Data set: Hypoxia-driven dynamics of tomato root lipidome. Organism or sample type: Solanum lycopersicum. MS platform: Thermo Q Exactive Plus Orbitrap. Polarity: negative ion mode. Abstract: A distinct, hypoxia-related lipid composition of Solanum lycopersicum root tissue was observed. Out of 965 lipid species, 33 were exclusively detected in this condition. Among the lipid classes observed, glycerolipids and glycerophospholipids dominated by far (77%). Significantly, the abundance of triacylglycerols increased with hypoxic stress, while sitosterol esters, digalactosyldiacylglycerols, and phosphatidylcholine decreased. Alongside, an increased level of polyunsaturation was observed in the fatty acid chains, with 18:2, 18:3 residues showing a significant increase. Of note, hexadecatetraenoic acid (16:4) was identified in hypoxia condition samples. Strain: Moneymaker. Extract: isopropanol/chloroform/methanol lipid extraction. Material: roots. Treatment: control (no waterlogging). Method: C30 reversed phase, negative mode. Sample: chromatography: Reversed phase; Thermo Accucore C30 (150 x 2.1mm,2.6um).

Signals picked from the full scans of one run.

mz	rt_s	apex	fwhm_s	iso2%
145.0494	887	2.0e5	44	-
112.9808	887	1.7e5	9	-
271.0159	887	8.0e4	24	-
117.9349	888	4.1e5	1	-
121.0281	888	1.3e5	90	-
989.6416	889	1.3e5	11	-
112.9802	890	1.8e5	18	-
158.9897	890	9.3e4	25	-
117.9349	890	5.0e5	4	-
113.9248	890	3.2e5	9	-
101.9322	890	1.9e5	18	-
112.9459	890	1.5e5	2	-
221.8782	890	8.4e4	24	-
190.8874	890	6.3e4	23	-
224.8797	891	8.5e4	24	-
812.5446	891	4.1e5	13	-
218.8773	891	8.1e4	23	-
118.9351	891	6.5e4	22	-
690.5078	893	8.0e4	8	-
112.9805	894	1.6e5	7	-
113.0229	894	1.9e5	8	-
131.9143	894	1.6e5	21	-
114.9326	895	2.0e5	23	-
101.9399	895	6.3e4	15	-
117.9349	896	5.3e5	8	-
134.8933	896	1.9e5	14	-
145.9300	896	1.9e5	26	-
112.9802	896	1.5e5	14	-
160.9172	896	1.2e5	22	-
303.8983	896	1.1e5	13	-
134.9205	896	7.9e4	22	-
113.9874	896	5.2e5	6	-
117.9272	896	4.8e5	22	-
189.9202	896	4.5e5	28	-
156.9799	896	4.0e5	23	-
258.9006	896	3.8e5	11	-
113.9248	896	3.6e5	10	-
142.9277	896	3.1e5	24	-
133.9223	896	2.9e5	22	-
117.9176	896	2.0e5	18	-
200.8581	896	1.7e5	11	-
220.8769	896	1.4e5	25	-
130.9277	896	1.3e5	23	-
213.9100	896	1.2e5	19	-
219.8780	896	1.2e5	26	-
259.9005	896	1.1e5	10	-
210.9157	896	7.6e4	12	-
162.8923	896	7.4e4	23	-
749.5336	897	2.4e5	7	13
222.8776	897	2.1e5	25	-
216.8790	897	1.2e5	26	-
199.8503	897	7.3e4	12	-
160.9343	897	6.6e4	21	-
112.9801	898	1.8e5	9	-
754.5390	899	1.4e5	12	-
113.0240	899	1.2e5	4	-
743.5426	900	1.4e5	17	-
112.9459	901	1.5e5	5	-
113.9874	902	5.3e5	2	-
792.5758	902	1.7e5	12	16
755.5422	902	6.3e4	12	-
158.9897	902	9.2e4	17	-
742.5392	906	3.0e5	18	-
239.0593	907	6.3e4	6	-
113.9874	911	3.9e5	5	-
100.9321	911	5.6e5	2	-
856.6070	911	2.6e5	12	19
146.9223	911	1.3e5	21	-
989.6414	912	2.3e5	11	-
813.5743	912	1.9e5	11	-
814.5671	912	8.2e4	12	-
158.9897	912	7.8e4	5	-
652.5132	912	6.7e4	9	11
649.5135	913	1.1e5	10	11
584.5256	913	6.3e4	10	-
112.9448	913	1.3e5	4	-
581.5260	913	1.1e5	11	12
113.0229	914	1.8e5	6	-
113.9874	915	4.7e5	5	-
117.9349	915	2.0e5	9	-
112.9801	915	1.4e5	10	-
113.9874	918	4.3e5	3	-
180.9722	918	8.4e4	66	-
116.9195	919	3.5e5	4	-
113.0226	919	1.4e5	2	-
623.5043	920	7.6e4	9	16
130.9276	921	1.1e5	14	-
113.9248	922	2.4e5	9	-
147.9199	922	6.7e4	137	-
197.9624	922	1.3e5	12	-
146.9222	922	1.3e5	31	-
342.8548	922	1.1e5	17	-
341.8571	922	9.9e4	13	-
977.6418	922	6.4e4	12	21
134.8933	924	3.3e5	4	-
117.9176	925	1.6e5	14	-
294.9502	925	1.3e5	11	-
280.8982	925	6.8e4	11	-
117.9349	926	4.6e5	12	-
158.9896	927	9.6e4	17	-
261.9140	927	8.2e4	16	-
112.9801	927	1.6e5	13	-
113.9875	928	4.5e5	7	-
142.9277	928	2.6e5	12	-
200.8581	928	2.2e5	11	-
113.0240	928	1.0e5	2	-
256.9061	928	6.7e4	10	-
134.8933	929	3.7e5	8	-
113.9248	929	2.8e5	8	-
259.9005	929	1.2e5	11	-
136.8903	930	1.4e5	13	-
112.9807	930	1.4e5	3	-
113.9874	931	4.9e5	2	-
117.9176	932	1.6e5	14	-
113.0230	932	2.0e5	15	-
113.9875	932	5.6e5	7	-
117.9349	932	4.9e5	7	-
134.8934	932	3.2e5	4	-
145.0494	932	2.2e5	42	-
113.9248	933	3.2e5	3	-
844.6069	933	1.5e5	11	-
131.9143	933	1.3e5	28	-
138.0184	933	1.3e5	171	-
103.0385	933	1.2e5	93	-
130.9276	933	1.1e5	17	-
814.6057	933	7.6e4	6	24
699.4966	933	6.6e4	45	-
116.9196	936	5.3e5	2	-
112.9459	936	1.6e5	6	-
113.0238	936	1.2e5	3	-
113.9248	936	2.5e5	3	-
158.9896	936	9.7e4	13	-
157.0495	936	6.7e4	163	-
113.0225	938	1.7e5	3	-
956.6745	938	3.5e5	11	22
749.5335	938	2.0e5	12	14
112.9800	938	1.5e5	14	-
738.5068	938	8.0e4	10	-
113.9874	939	5.0e5	3	-
116.9194	939	4.8e5	5	-
113.9248	939	2.2e5	4	-
113.0230	941	1.7e5	8	-
930.6590	943	1.3e5	11	25
116.9194	943	5.2e5	3	-
117.9349	943	3.5e5	9	-
112.9799	943	1.4e5	9	-
768.5546	944	3.4e5	11	13
112.9461	944	1.2e5	2	-
113.9248	946	2.4e5	6	-
113.9874	947	4.9e5	4	-
113.0228	948	1.9e5	4	-
112.9464	948	7.9e4	4	-
113.9248	949	3.3e5	3	-
113.9874	950	5.1e5	3	-
112.9802	950	1.7e5	9	-
112.9450	950	1.6e5	6	-
156.9799	950	5.0e5	39	-
149.9356	950	3.0e5	253	-
114.9326	950	2.5e5	29	-
158.9896	950	8.9e4	17	-
158.9675	950	6.6e4	9	-
115.9150	950	6.2e4	9	-
113.9875	951	4.8e5	4	-
730.5392	951	4.8e5	11	-
113.9248	951	4.0e5	4	-
142.9277	951	3.7e5	17	-
117.9176	951	2.7e5	21	-
160.9172	951	1.7e5	32	-
131.9143	951	1.5e5	21	-
731.5427	953	2.1e5	10	-
113.9875	956	5.3e5	10	-
113.9248	956	3.9e5	8	-
118.9227	956	3.8e5	6	-
112.9803	956	1.7e5	7	-
115.9227	956	6.2e4	60	-
844.6070	957	2.4e5	12	15
100.9245	957	2.0e5	25	-
112.9454	957	1.7e5	7	-
156.8937	957	7.0e4	64	-
738.5499	957	6.9e4	13	-
115.9153	957	6.7e4	20	-
827.5605	957	6.2e4	10	-
146.9222	958	7.1e4	14	-
294.9501	959	8.5e4	27	-
826.5604	959	1.7e5	11	-
142.9277	962	3.1e5	4	-
856.6069	962	2.0e5	13	19
103.0385	962	1.1e5	46	-
112.9803	962	1.8e5	9	-
158.9896	963	1.1e5	37	-
113.9248	964	3.3e5	4	-
832.6074	964	2.7e5	14	-
794.5703	964	8.6e4	10	-
112.9804	965	1.6e5	10	-
112.9449	965	1.5e5	5	-
117.9349	966	5.4e5	6	-
833.6107	966	1.4e5	13	-
801.5736	966	1.1e5	11	-
112.9458	966	1.6e5	9	-
117.9176	967	2.4e5	12	-
113.9875	968	5.3e5	5	-
113.9248	968	3.4e5	4	-
142.9277	968	3.3e5	5	-
149.9357	968	3.1e5	11	-
112.9804	969	1.6e5	10	-
112.9807	970	1.5e5	5	-
113.0227	971	1.7e5	3	-
112.9446	972	1.5e5	5	-
113.0238	974	1.4e5	3	-
158.9675	974	6.8e4	19	-
146.9222	975	7.8e4	5	-
113.9875	975	5.3e5	6	-
112.9800	975	1.7e5	4	-
827.5911	975	7.5e4	11	-
160.8915	975	7.0e4	32	-
113.0227	975	1.9e5	3	-
112.9448	976	1.6e5	2	-
113.9875	978	5.1e5	15	-
148.9176	978	6.5e4	77	-
117.9177	978	2.0e5	2	-
112.9803	978	1.9e5	9	-
149.9357	980	2.9e5	13	-
112.9456	980	1.7e5	6	-
147.9199	980	6.7e4	28	-
115.9151	980	6.4e4	20	-
113.0238	981	1.4e5	5	-
844.6072	981	9.8e4	11	-
118.9228	986	4.2e5	12	-
134.8933	986	4.1e5	20	-
101.9322	986	2.5e5	43	-
134.8935	987	3.1e5	2	-
117.9176	987	3.0e5	35	-
130.9277	987	1.8e5	51	-
113.9248	988	5.0e5	17	-
142.9277	988	4.3e5	14	-
200.8581	988	3.6e5	36	-
101.9322	988	3.0e5	18	-
114.9326	988	2.9e5	48	-
259.9005	988	2.2e5	20	-
213.9100	988	2.0e5	72	-
199.8502	988	1.7e5	17	-
256.9061	988	1.1e5	17	-
146.9264	988	1.1e5	64	-
160.9343	988	1.0e5	63	-
201.8583	988	8.7e4	20	-
115.9590	988	6.8e4	16	-
159.0382	988	6.2e4	16	-
133.9223	988	3.9e5	75	-
160.9172	988	2.3e5	30	-
303.8983	988	1.5e5	34	-
757.5581	988	1.3e5	11	-
134.9205	988	1.2e5	37	-
336.8555	988	1.1e5	40	-
330.8568	988	7.7e4	40	-
115.9150	988	7.6e4	7	-
158.9675	988	7.2e4	15	-
158.9811	988	6.3e4	49	-
333.8558	989	7.7e4	40	-
274.8957	989	6.2e4	19	-
756.5547	990	2.8e5	11	-
112.9449	991	1.6e5	6	-
471.3839	991	9.6e4	9	-
115.8786	991	6.7e4	6	-
158.9091	991	6.4e4	16	-
158.9809	991	6.4e4	14	-
160.8915	991	6.2e4	16	-
189.9202	992	5.2e5	257	-
131.9143	992	2.1e5	65	-
145.0494	992	2.1e5	47	-
112.9801	992	1.6e5	14	-
158.9688	992	6.4e4	10	-
210.9157	992	1.1e5	69	-
113.0230	993	1.8e5	4	-
113.9875	993	4.8e5	5	-
100.9244	993	2.3e5	30	-
334.8545	993	7.9e4	41	-
115.9155	994	7.1e4	13	-
112.9448	996	1.4e5	5	-
112.9805	998	1.5e5	14	-
113.0238	998	1.4e5	3	-
112.9807	998	1.4e5	4	-
744.5549	998	7.1e4	11	-
214.9086	998	6.3e4	68	-
101.9399	1000	7.5e4	70	-
113.9248	1000	4.6e5	11	-
130.9276	1000	1.6e5	5	-
115.9152	1000	6.2e4	13	-
115.8786	1001	6.2e4	9	-
827.5894	1001	1.2e5	9	18
257.9083	1003	8.9e4	66	-
112.9453	1004	1.5e5	8	-
158.9675	1004	6.4e4	15	-
117.9350	1005	5.4e5	4	-
113.9875	1005	4.9e5	12	-
113.0231	1006	1.8e5	4	-
112.9802	1006	1.6e5	19	-
158.9895	1006	9.6e4	15	-
832.6072	1007	4.2e5	10	-
112.9805	1007	1.6e5	19	-
833.6106	1008	2.1e5	11	8
756.5546	1009	1.4e5	11	-
145.0494	1010	2.2e5	46	-
113.0228	1010	1.9e5	3	-
991.6571	1010	7.7e4	10	23
112.9446	1010	1.6e5	3	-
722.5551	1010	9.0e4	10	-
757.5582	1011	6.4e4	10	-
654.5675	1011	8.0e4	10	-
176.9122	1012	2.0e5	3	-
201.8582	1013	8.4e4	12	-
197.9623	1015	8.9e4	45	-
342.8548	1015	8.0e4	16	-
248.9601	1016	3.9e5	11	-
294.9501	1016	1.3e5	9	-
256.9061	1016	9.6e4	12	-
261.9139	1016	9.4e4	11	-
137.0231	1016	7.4e4	189	-
158.9895	1016	7.1e4	4	-
158.9812	1016	7.1e4	20	-
937.5332	1017	3.2e5	7	37
259.9005	1017	2.3e5	12	-
280.8981	1017	1.0e5	10	-
136.8903	1018	3.0e5	14	-
974.6235	1018	2.5e5	11	28
928.6341	1018	1.4e5	9	15
135.8935	1018	1.1e5	13	-
681.5117	1018	1.0e5	11	15
158.9675	1018	7.9e4	16	-
146.9222	1018	8.9e4	27	-
158.9080	1018	6.2e4	6	-
341.8571	1019	8.4e4	12	-
147.9199	1019	6.5e4	39	-
113.9874	1020	4.4e5	4	-
156.9799	1021	4.2e5	2	-
158.9895	1023	8.3e4	5	-
156.9799	1023	4.4e5	3	-
113.9248	1023	2.9e5	4	-
862.6528	1023	1.3e5	15	-
112.9803	1025	1.5e5	8	-
932.6748	1026	5.5e5	9	21
113.9875	1026	5.0e5	11	-
841.5788	1026	3.2e5	14	-
113.9248	1026	3.0e5	2	-
714.5067	1026	1.2e5	10	-
117.9349	1027	4.6e5	2	-
145.0858	1027	7.8e4	38	-
142.9277	1029	3.2e5	19	-
842.5858	1029	1.0e5	23	-
100.9244	1031	2.2e5	22	-
117.9176	1031	2.8e5	18	-
112.9453	1031	1.7e5	9	-
158.9812	1031	7.5e4	22	-
115.8786	1032	7.0e4	11	-
130.9276	1033	1.9e5	19	-
112.9802	1033	1.7e5	14	-
158.9674	1033	8.4e4	11	-
113.9248	1034	4.9e5	11	-
142.9277	1034	4.5e5	10	-
133.9222	1034	4.3e5	23	-
200.8581	1034	3.5e5	12	-
101.9322	1034	3.4e5	17	-
117.9176	1034	3.2e5	4	-
303.8982	1034	1.4e5	14	-
210.9157	1034	1.2e5	17	-
199.8502	1034	1.1e5	14	-
257.9083	1034	8.8e4	52	-
101.9226	1034	7.9e4	98	-
870.6226	1034	7.7e4	10	-
160.8914	1034	7.6e4	12	-
145.9300	1035	2.2e5	102	-
113.0227	1035	1.9e5	5	-
256.9060	1035	8.5e4	11	-
201.8583	1035	7.1e4	13	-
159.0393	1035	6.8e4	11	-
134.8935	1036	3.2e5	5	-
190.9202	1036	6.3e4	20	-
118.9227	1037	4.5e5	10	-
149.9356	1037	3.2e5	60	-
100.9244	1037	2.5e5	11	-
160.9343	1037	1.1e5	12	-
160.8915	1037	6.8e4	11	-
114.9326	1037	3.2e5	23	-
259.9005	1037	1.9e5	12	-
334.8544	1037	8.5e4	16	-
102.9304	1037	8.4e4	15	-
330.8567	1037	6.9e4	14	-
335.8559	1038	6.4e4	12	-
158.9680	1038	7.4e4	14	-
148.9176	1038	6.3e4	76	-
112.9462	1039	1.2e5	5	-
138.0184	1042	1.2e5	33	-
113.9874	1042	5.6e5	2	-
828.5759	1042	3.9e5	11	17
112.9804	1042	1.8e5	17	-
744.5549	1042	1.2e5	10	15
113.0243	1043	7.9e4	3	-
117.9349	1045	4.8e5	4	-
113.0229	1045	2.3e5	15	-
158.9895	1045	1.1e5	50	-
146.9222	1045	1.1e5	46	-
